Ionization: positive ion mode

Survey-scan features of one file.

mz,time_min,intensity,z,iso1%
145.932,18.32,4.0e1,-,-
294.852,18.32,5.1e0,-,-
139.969,18.32,4.2e1,-,-
408.794,18.32,3.1e1,-,-
149.950,18.32,1.1e1,-,-
276.893,18.33,1.2e1,-,-
338.845,18.33,7.1e0,-,-
112.017,18.34,5.1e0,-,-
101.966,18.34,5.1e0,-,-
156.974,18.37,1.0e1,-,-
135.943,18.37,8.6e0,-,-
101.966,18.37,5.1e0,-,-
118.946,18.38,2.5e1,-,-
304.892,18.38,1.3e1,-,-
512.829,18.39,8.3e0,-,-
137.967,18.39,7.1e0,-,-
422.810,18.39,5.1e0,-,-
145.957,18.40,1.8e1,-,-
111.023,18.40,1.5e1,-,-
193.924,18.40,1.3e1,-,-
114.971,18.41,2.9e1,-,-
143.960,18.42,3.6e1,-,-
242.873,18.42,5.1e0,-,-
103.953,18.43,5.2e0,-,-
276.903,18.44,1.5e1,-,-
131.934,18.44,6.9e0,-,-
145.932,18.45,2.3e1,-,-
363.796,18.45,1.5e1,-,-
156.967,18.46,1.3e1,-,-
129.959,18.46,6.1e0,-,-
114.968,18.47,2.2e1,-,-
146.945,18.48,1.5e1,-,-
210.943,18.49,5.1e0,-,-
112.954,18.50,1.0e1,-,-
258.893,18.51,4.7e1,-,-
263.865,18.52,2.5e1,-,-
186.957,18.54,3.6e1,-,-
117.939,18.54,2.4e1,-,-
140.960,18.54,9.2e0,-,-
145.932,18.56,3.7e1,-,-
338.846,18.56,8.1e0,-,-
263.873,18.58,2.0e1,-,-
102.089,18.59,6.1e0,-,-
114.977,18.60,1.7e1,-,-
154.970,18.60,1.4e1,-,-
276.889,18.60,1.0e1,-,-
141.858,18.60,5.1e0,-,-
107.952,18.60,1.2e1,-,-
153.953,18.60,5.1e0,-,-
218.878,18.60,5.1e0,-,-
186.960,18.61,4.0e1,-,-
139.962,18.63,3.0e1,-,-
182.983,18.64,2.2e1,-,-
159.967,18.64,2.1e1,-,-
512.835,18.65,9.1e0,-,-
101.962,18.65,7.1e0,-,-
114.971,18.65,1.6e1,-,-
155.008,18.65,6.6e0,-,-
139.968,18.66,2.8e1,-,-
163.944,18.66,1.6e1,-,-
100.936,18.66,1.0e1,-,-
154.970,18.66,9.7e0,-,-
102.016,18.66,6.5e0,-,-
111.969,18.68,1.0e1,-,-
100.931,18.71,2.1e1,1,15
118.944,18.71,4.7e1,-,-
117.938,18.71,2.7e1,-,-
453.784,18.71,1.1e1,-,-
107.955,18.72,1.4e1,-,-
241.895,18.73,1.4e1,-,-
235.875,18.74,9.2e0,-,-
408.794,18.76,1.6e1,-,-
149.958,18.77,7.1e0,-,-
142.963,18.78,2.7e1,-,-
126.955,18.78,5.1e0,-,-
131.927,18.79,5.1e0,-,-
241.886,18.81,1.3e1,-,-
114.967,18.82,1.7e1,-,-
101.962,18.82,7.1e0,-,-
145.930,18.85,3.0e1,-,-
114.970,18.86,1.7e1,-,-
246.869,18.87,1.7e1,-,-
140.962,18.87,7.1e0,-,-
142.962,18.89,2.1e1,-,-
241.886,18.89,1.1e1,-,-
163.943,18.90,2.3e1,-,-
100.932,18.91,1.2e1,-,-
107.953,18.93,1.4e1,-,-
145.937,18.94,4.5e1,-,-
103.958,18.94,6.1e0,-,-
106.996,18.95,6.1e0,-,-
135.947,18.96,3.2e1,-,-
186.964,18.97,3.1e1,-,-
116.957,18.97,6.1e0,-,-
149.953,18.98,6.1e0,-,-
141.008,18.98,5.2e0,-,-
139.026,18.98,7.1e0,-,-
100.935,18.99,1.0e1,-,-
111.976,18.99,8.0e0,-,-
143.962,19.01,3.3e1,-,-
129.954,19.04,8.1e0,-,-
186.960,19.04,3.3e1,-,-
117.939,19.04,3.1e1,-,-
130.969,19.08,3.7e1,-,-
182.968,19.08,1.1e1,-,-
118.946,19.09,3.9e1,-,-
107.951,19.09,1.5e1,-,-
258.889,19.10,2.0e1,-,-
146.941,19.10,1.9e1,-,-
263.872,19.11,1.2e1,-,-
117.939,19.12,3.7e1,-,-
139.968,19.13,2.2e1,-,-
135.946,19.14,3.4e1,-,-
159.965,19.14,1.5e1,-,-
143.965,19.15,3.1e1,-,-
186.956,19.15,2.3e1,-,-
453.772,19.15,7.1e0,-,-
100.936,19.16,9.1e0,-,-
159.962,19.18,1.3e1,-,-
106.994,19.21,5.1e0,-,-
182.977,19.23,1.1e1,-,-
149.952,19.25,6.1e0,-,-
408.796,19.28,9.1e0,-,-
117.937,19.29,2.9e1,-,-
100.932,19.29,7.1e0,-,-
179.071,19.29,5.1e0,-,-
163.942,19.30,1.9e1,-,-
139.966,19.30,1.8e1,-,-
146.939,19.30,1.6e1,-,-
142.961,19.30,1.4e1,-,-
101.961,19.33,6.1e0,-,-
128.952,19.35,3.6e1,-,-
241.881,19.36,6.1e0,-,-
145.936,19.37,4.1e1,-,-
107.952,19.37,1.5e1,-,-
118.946,19.38,3.6e1,-,-
102.087,19.38,6.1e0,-,-
146.946,19.39,1.5e1,-,-
100.930,19.39,7.1e0,-,-
140.957,19.40,5.1e0,-,-
186.960,19.42,3.4e1,-,-
143.958,19.43,2.6e1,-,-
184.986,19.43,7.1e0,-,-
145.930,19.44,3.2e1,-,-
128.956,19.46,3.2e1,-,-
184.986,19.46,7.1e0,-,-
